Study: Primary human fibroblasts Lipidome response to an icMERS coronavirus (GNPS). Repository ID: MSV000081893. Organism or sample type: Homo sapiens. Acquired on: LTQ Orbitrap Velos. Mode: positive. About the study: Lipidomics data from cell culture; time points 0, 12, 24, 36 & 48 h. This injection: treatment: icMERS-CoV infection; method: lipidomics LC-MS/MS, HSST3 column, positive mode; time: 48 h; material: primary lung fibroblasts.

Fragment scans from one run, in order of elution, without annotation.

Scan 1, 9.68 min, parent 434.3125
<mz_array>114.9894 116.9068 123.0800 123.1156 135.0896 167.0397 202.1064 249.1587 291.1829 324.7223 334.7253 350.2426 376.2587 416.2898 434.3117</mz_array>
<intensity_array>4 3 6 5 3 3 6 6 4 4 5 28 100 25 50</intensity_array>

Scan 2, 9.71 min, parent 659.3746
<mz_array>275.9317 283.3461 311.1946 321.3240 345.3987 353.3133 369.3329 371.4182 383.4036 426.2552 430.1328 453.4646 472.8548 487.4489 489.4356 509.3862 519.4000 527.2455 529.3945 547.5369 569.2213 582.7339 583.5353 585.6051 596.5475 599.4406 601.6066 606.3585 613.6706 615.5419 624.5714 627.5331 631.6281 640.6300 641.4794 642.5778</mz_array>
<intensity_array>6 7 6 7 7 11 8 7 7 7 7 6 8 7 6 8 8 10 14 23 11 7 8 11 9 32 24 7 7 19 15 19 16 29 100 27</intensity_array>

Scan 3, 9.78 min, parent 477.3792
<mz_array>102.0690 209.0901 250.2581 309.2717 363.2984 364.4097 365.3116 376.2921 377.3178 388.2345 390.3318 403.3829 415.4503 417.3640 419.2818 431.4341 433.3153 441.3659 442.3430 445.3093 458.3090 459.3786 460.3271 469.0777 477.3862</mz_array>
<intensity_array>100 63 2 4 2 14 5 28 4 2 20 4 2 6 6 3 3 3 4 4 4 37 22 2 21</intensity_array>

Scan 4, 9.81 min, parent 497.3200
<mz_array>237.1865 253.2514 267.2598 281.2472 293.2675 309.1766 311.2520 325.3217 365.2904 367.3159 371.2971 379.2885 381.3885 384.4547 385.4032 397.4122 409.4400 410.2862 411.3745 421.3195 423.3067 436.3427 437.3677 439.3270 451.4628 452.3730 461.3494 462.3754 463.4238 465.4094 467.3091 469.4773 478.4119 479.4126 480.4213 488.6693</mz_array>
<intensity_array>7 4 4 4 4 5 5 5 6 7 6 9 4 5 4 5 15 89 4 9 9 4 27 22 8 4 19 8 5 15 6 3 12 100 42 8</intensity_array>

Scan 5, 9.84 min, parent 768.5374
<mz_array>211.1798 333.2049 385.1580 393.3738 399.3438 449.4075 452.3927 453.3280 467.4501 578.5431 585.5310 619.5428 627.7057 638.5555 667.3623 673.1322 674.1256 679.5620 683.5320 687.5560 692.5225 696.2977 697.6771 706.5355 708.4703 709.8204 710.5905 715.5288 719.3429 724.6902 732.5690 733.4934 736.4908 738.1448 750.5381 751.5410</mz_array>
<intensity_array>12 12 11 11 11 14 16 13 10 15 18 22 24 46 16 10 14 11 18 18 14 10 16 17 12 21 13 35 12 48 22 35 32 12 100 75</intensity_array>

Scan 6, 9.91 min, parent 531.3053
<mz_array>255.2778 295.3654 316.2724 339.4005 341.3062 355.4022 371.2035 376.4118 387.3261 399.3915 401.3846 403.3904 407.3541 411.3596 413.2918 415.3718 418.4693 427.3278 429.3434 430.3525 431.4375 455.4647 457.4206 467.3628 468.3972 471.3169 472.3045 473.3891 485.4830 495.4907 496.4451 499.3456 512.2493 513.4084 514.4009 522.4975</mz_array>
<intensity_array>4 6 6 5 5 7 4 44 17 7 4 5 7 8 5 4 4 5 9 21 12 8 7 5 7 23 7 17 9 15 22 20 6 100 37 30</intensity_array>

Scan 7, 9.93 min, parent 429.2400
<mz_array>318.9731 341.0519 369.3221 373.2095 397.3111 411.3178 412.2954 413.1919</mz_array>
<intensity_array>12 19 2 2 2 12 100 3</intensity_array>

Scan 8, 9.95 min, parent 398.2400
<mz_array>137.0160 237.0218 245.2419 269.2567 279.1999 281.1722 286.2666 289.2303 295.2685 296.2362 297.2415 323.3340 324.2957 325.6902 335.3368 338.3389 339.2766 342.2704 350.0751 352.2486 353.2359 354.3865 357.1953 362.2868 363.3862 366.3346 379.4412 380.3118 381.3219 389.8657</mz_array>
<intensity_array>3 6 4 6 5 3 4 3 4 7 3 7 8 6 17 22 12 6 4 7 63 5 12 20 25 20 19 91 100 22</intensity_array>

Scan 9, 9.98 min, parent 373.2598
<mz_array>149.0991 197.0924 227.2159 239.1634 241.1823 255.1818 260.2941 271.2222 297.2169 299.2671 301.3080 303.2716 309.3811 310.3714 313.2137 315.2105 317.1148 317.8484 327.2550 328.3793 329.2241 337.2900 338.2446 341.2890 345.2548 355.2928 356.3625 357.1388</mz_array>
<intensity_array>2 4 3 3 2 3 2 3 3 4 3 5 2 3 8 5 100 2 8 2 2 10 4 6 6 82 20 8</intensity_array>

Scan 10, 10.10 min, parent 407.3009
<mz_array>304.2793 305.1989 306.2012 307.2002 347.2697 361.2972 376.3369 389.3369 390.3306 391.2660</mz_array>
<intensity_array>3 7 3 6 3 2 4 17 100 3</intensity_array>

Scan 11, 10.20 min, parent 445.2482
<mz_array>230.2127 255.2120 313.2294 341.1491 371.3538 385.3335 409.3961 413.3126 426.4317 427.3566 428.3097 429.1836 430.0311</mz_array>
<intensity_array>3 2 3 5 3 6 3 6 4 28 38 100 4</intensity_array>

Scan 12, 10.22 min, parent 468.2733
<mz_array>123.1307 194.9974 236.2785 240.2793 273.3436 291.3411 295.2434 296.2293 312.3026 348.1854 367.3429 376.3287 379.6726 384.2955 391.3528 392.3001 394.2841 395.3883 405.3835 407.4030 408.3289 409.3734 410.3435 411.2245 412.3144 422.4064 423.3722 424.2578 431.3535 432.4721 433.4455 434.3471 449.4871 450.3926 451.4677 452.2312</mz_array>
<intensity_array>4 5 9 5 4 5 4 4 4 5 5 5 7 8 4 4 4 4 9 6 13 11 28 6 6 9 15 8 6 11 10 6 43 84 100 5</intensity_array>

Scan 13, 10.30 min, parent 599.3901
<mz_array>159.0459 166.2098 184.1933 202.1167 216.1196 216.8915 242.1451 298.2249 298.8836 302.2334 385.3431 416.3036 424.3733 459.3504 467.4228 499.3734 543.1456 581.4097</mz_array>
<intensity_array>3 3 59 3 56 2 3 100 5 29 26 2 2 9 39 92 6 4</intensity_array>

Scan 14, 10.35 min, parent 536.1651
<mz_array>147.0652 149.0444 167.0549 221.0835 223.0628 225.0423 239.0940 281.0503 299.0609 326.9648 341.0168 344.9752 355.0679 359.0274 415.0352 503.1047</mz_array>
<intensity_array>3 52 15 11 11 3 6 63 100 5 8 21 2 16 46 3</intensity_array>

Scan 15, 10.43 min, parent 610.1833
<mz_array>149.0443 167.0548 221.0835 225.0418 239.0940 266.9979 281.0503 285.0088 299.0608 344.9751 355.0686 400.9835 415.0352 418.9940 489.0540</mz_array>
<intensity_array>16 5 25 2 15 4 12 28 23 4 100 11 10 8 2</intensity_array>

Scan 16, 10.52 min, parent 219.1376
<mz_array>94.9048 97.0764 119.0808 131.0901 135.1340 147.1751 149.0892 159.1468 161.1789 163.1735 173.0899 177.9344 191.1962 192.0501 201.1069 201.9580</mz_array>
<intensity_array>2 5 3 4 18 2 31 9 9 20 10 7 17 2 100 5</intensity_array>

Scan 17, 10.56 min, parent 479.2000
<mz_array>193.1712 367.1584 369.3093 376.3495 391.3268 392.3562 419.4407 421.4460 423.2259 440.4863 443.3825 444.3608 447.2836 460.4763 461.4126 462.4300</mz_array>
<intensity_array>2 3 2 5 3 39 3 3 100 3 4 5 19 5 15 3</intensity_array>

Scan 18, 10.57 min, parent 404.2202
<mz_array>121.1013 123.0797 123.1163 138.0906 140.1426 149.0597 154.0863 204.1384 233.1159 251.1606 252.1645 292.2010 302.1848 320.1594 320.1940 333.2386 334.2424 344.2791 376.2585 386.2707 386.3084</mz_array>
<intensity_array>3 2 3 3 3 2 5 3 4 45 7 21 11 7 7 19 5 3 100 2 3</intensity_array>

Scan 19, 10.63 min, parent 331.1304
<mz_array>149.0195 175.0240 181.0386 196.1165 199.2103 209.1293 227.0893 231.1212 253.0799 257.2505 271.2737 273.2946 275.1147 275.9699 277.2810 285.3119 289.2723 299.3312 301.2701 303.2490 313.2481 314.2589</mz_array>
<intensity_array>5 53 6 3 2 5 8 37 3 3 7 4 100 3 5 3 3 4 3 2 37 6</intensity_array>

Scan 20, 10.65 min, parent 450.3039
<mz_array>362.0406 376.3167 377.3888 390.2340 392.2415 393.1270 394.1325 404.3647 405.3108 415.3604 418.3447 431.3623 432.3346 433.2965</mz_array>
<intensity_array>2 17 20 7 90 4 5 3 13 4 4 7 33 100</intensity_array>

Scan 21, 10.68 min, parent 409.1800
<mz_array>123.0471 139.1086 140.0584 209.1613 215.2300 251.2520 255.2828 279.3381 283.2430 293.2727 297.3405 305.3438 306.2931 307.3237 308.2710 309.3312 321.3275 331.3673 335.3032 337.3200 345.3578 347.3903 349.2728 351.3465 361.3794 363.4115 365.2846 367.1263 373.3919 374.4046 377.4017 379.3772 390.4247 391.3531 392.3345</mz_array>
<intensity_array>3 2 5 3 3 2 2 2 7 3 3 2 5 4 7 3 5 2 5 2 4 3 12 10 2 10 5 3 10 5 8 2 19 100 12</intensity_array>

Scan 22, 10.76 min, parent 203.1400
<mz_array>81.0786 107.0212 118.9770 121.1300 133.1112 135.0671 143.0555 144.0899 147.1042 157.1497 159.1500 161.1340 162.0355 175.2210 185.1646 186.1204</mz_array>
<intensity_array>10 4 3 4 6 13 100 5 17 2 3 14 5 12 22 3</intensity_array>

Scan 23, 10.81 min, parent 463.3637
<mz_array>95.0860 106.8869 109.1009 118.1027 149.0945 151.9959 170.9166 251.0323 275.0067 291.1858 351.0381 355.8944 375.2859 376.2587 407.1006 460.2281</mz_array>
<intensity_array>2 3 4 2 4 2 2 2 26 3 15 2 5 100 54 3</intensity_array>

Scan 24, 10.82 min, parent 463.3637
<mz_array>251.3175 347.4103 351.3433 361.3922 376.3663 387.3096 388.3580 399.4334 403.4088 405.4128 407.1848 418.3792 419.4579 421.4076 427.3324 428.3135 431.3565 444.5004 445.4040 446.2650</mz_array>
<intensity_array>2 3 2 2 93 2 4 2 5 8 100 3 3 2 8 2 7 4 44 30</intensity_array>

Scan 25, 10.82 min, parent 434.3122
<mz_array>98.9839 106.9065 109.1006 111.0797 115.0747 123.1168 129.0891 149.0593 152.0247 153.9042 165.1016 166.1056 167.1140 260.8203 308.1965 319.3005 332.1307 333.1342 350.2427 376.2582 388.3138 389.1985 416.2791 416.3236 417.2269</mz_array>
<intensity_array>19 4 7 5 10 10 5 4 4 5 12 6 4 5 17 5 6 29 7 100 4 20 14 16 7</intensity_array>

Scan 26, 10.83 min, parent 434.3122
<mz_array>123.1107 165.1313 195.2462 319.3970 321.0941 322.0104 322.9548 324.1490 325.0302 332.2869 333.2477 334.3052 334.9307 349.1475 360.3162 362.2709 371.3316 372.3994 374.1668 375.2494 376.3337 378.2412 385.2488 387.3385 388.3267 389.2223 390.1753 392.2803 393.2763 398.2976 399.2269 401.7721 406.4770 415.4910 416.3352 417.2261</mz_array>
<intensity_array>5 8 4 5 12 11 22 5 5 7 7 5 7 4 3 5 5 4 14 5 58 6 5 5 14 57 6 32 4 10 8 4 4 10 100 67</intensity_array>

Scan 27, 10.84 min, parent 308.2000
<mz_array>102.0912 123.0550 140.1430 207.1121 224.1387 225.1227 290.1866 291.1696 308.1962</mz_array>
<intensity_array>4 1 1 54 35 2 4 3 100</intensity_array>

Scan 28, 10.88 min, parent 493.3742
<mz_array>102.0888 321.2297 338.3379 363.3205 377.3162 380.2686 381.2711 391.3569 392.2735 393.2288 403.3234 405.2787 406.3661 419.2762 433.4682 434.3529 435.3961 447.2592 457.3822 461.4855 463.2913 475.5093 476.4555</mz_array>
<intensity_array>61 2 4 3 3 26 22 3 100 5 2 2 2 3 6 2 10 5 4 4 5 33 11</intensity_array>

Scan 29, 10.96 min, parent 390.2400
<mz_array>223.0724 288.1609 289.1282 306.1918 307.1358 333.1361 334.2206 362.3648 372.2645</mz_array>
<intensity_array>3 3 7 100 18 5 4 5 12</intensity_array>

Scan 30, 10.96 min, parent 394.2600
<mz_array>171.8937 188.8404 226.1444 308.1926 309.1990 310.2018 374.2289 376.2486 394.2600</mz_array>
<intensity_array>4 4 3 8 42 100 4 52 32</intensity_array>

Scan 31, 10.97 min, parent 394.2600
<mz_array>308.2618 309.2572 310.3378 374.3681 375.3507 376.3324 377.2440</mz_array>
<intensity_array>4 12 9 6 90 100 3</intensity_array>

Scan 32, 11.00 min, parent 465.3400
<mz_array>308.1959 374.2425 392.2531</mz_array>
<intensity_array>100 51 89</intensity_array>

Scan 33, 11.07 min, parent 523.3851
<mz_array>132.0826 349.4204 351.2214 369.3537 381.3226 389.4637 391.3929 392.4236 393.3196 394.4073 407.1461 411.3689 419.3160 421.3826 433.3525 435.4261 436.4499 447.4060 449.3644 459.4748 461.5364 463.3479 464.5413 465.4367 477.3991 478.4388 479.5077 487.4277 491.4066 504.2520 505.3392 506.2376 514.7466</mz_array>
<intensity_array>100 2 2 3 2 2 2 7 5 3 2 2 2 3 3 3 8 4 5 4 3 12 3 13 4 3 2 10 10 3 73 9 6</intensity_array>

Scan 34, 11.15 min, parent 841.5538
<mz_array>227.1167 289.3364 309.2051 349.2199 358.0942 366.2362 435.3487 449.4363 450.2949 455.3197 457.3285 471.4924 585.1801 635.3944 653.5211 655.6430 656.8062 669.6069 673.9713 693.5128 711.5905 725.6229 743.0852 747.6066 753.6051 754.6573 781.5447 783.9197 796.4150 805.6985 806.6190 809.6182 823.6195 824.6505 825.6086 841.5470</mz_array>
<intensity_array>10 13 13 10 10 9 10 16 62 10 9 9 12 13 14 20 86 11 41 16 44 15 11 20 15 10 43 11 11 14 15 24 77 75 10 100</intensity_array>

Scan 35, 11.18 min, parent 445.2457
<mz_array>327.2489 341.2400 385.3080 387.4041 389.2681 399.4075 427.4173 429.0562</mz_array>
<intensity_array>2 3 2 2 3 4 28 100</intensity_array>

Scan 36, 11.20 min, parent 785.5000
<mz_array>199.2181 208.0555 379.2291 392.2889 393.3077 394.3228 399.2875 409.2744 465.3981 487.3686 507.3587 509.2822 522.3662 578.6732 631.6587 653.6689 657.3665 681.4493 683.5359 697.6405 698.7529 708.4532 709.5786 725.5200 727.6591 737.8840 741.4951 749.5507 750.5461 753.6201 755.6279 766.8784 767.6282 768.6238 775.6359 776.9980</mz_array>
<intensity_array>14 11 9 14 25 23 9 9 11 11 9 8 13 13 11 11 9 9 9 15 13 15 10 14 26 9 12 11 10 31 10 10 100 63 8 34</intensity_array>

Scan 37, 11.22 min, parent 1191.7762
<mz_array>385.3574 428.3572 459.3602 561.7191 649.3951 653.7866 676.5930 679.2450 687.5621 709.8107 719.7889 764.8921 771.4904 773.9218 795.4750 833.6707 861.8473 903.7407 908.8524 922.7675 923.7622 931.6963 951.7415 963.6622 964.5718 1003.8237 1017.5972 1021.6581 1035.8374 1061.5746 1117.8380 1130.9279 1131.5657 1142.8296 1155.9712 1165.0181</mz_array>
<intensity_array>18 22 51 32 51 29 25 100 38 29 42 24 19 29 41 24 49 88 21 61 51 39 25 63 24 58 46 27 60 20 27 23 79 26 41 40</intensity_array>

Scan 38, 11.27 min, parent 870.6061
<mz_array>293.9481 309.1800 327.2320 389.9924 406.4534 491.4244 499.3444 509.4850 586.2404 597.5958 620.3336 627.7279 652.6327 653.6295 685.7520 692.5524 698.6332 755.1831 765.5680 783.7294 785.5334 798.2850 803.7634 805.7069 810.6039 817.7052 821.6398 826.6232 834.5660 835.5985 838.9121 841.2021 852.6517 853.5193 855.8021 861.7852</mz_array>
<intensity_array>19 18 17 21 21 18 22 19 34 23 17 26 17 22 23 26 17 22 18 25 23 17 100 56 33 18 18 19 30 21 39 29 87 60 31 51</intensity_array>

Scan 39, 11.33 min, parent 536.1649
<mz_array>144.1379 147.0651 149.0444 167.0550 221.0835 223.0629 225.0425 239.0940 281.0504 299.0610 326.9646 341.0171 344.9755 355.0676 359.0275 369.1821 411.0956 412.0989 415.0356 467.1571 468.1617 503.1056</mz_array>
<intensity_array>5 3 51 15 10 11 3 7 61 100 5 8 22 3 16 2 6 5 43 3 9 3</intensity_array>

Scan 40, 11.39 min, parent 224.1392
<mz_array>84.0882 110.0917 113.0035 123.1528 136.1612 140.1280 141.1812 142.1674 164.1740 165.1446 166.1949 168.2166 178.1150 179.1927 180.9827 182.2259 191.0999 196.2176 205.2239 206.2494 207.1803 208.1518</mz_array>
<intensity_array>2 4 4 9 3 7 3 2 14 6 16 13 19 9 3 12 3 18 25 100 62 21</intensity_array>
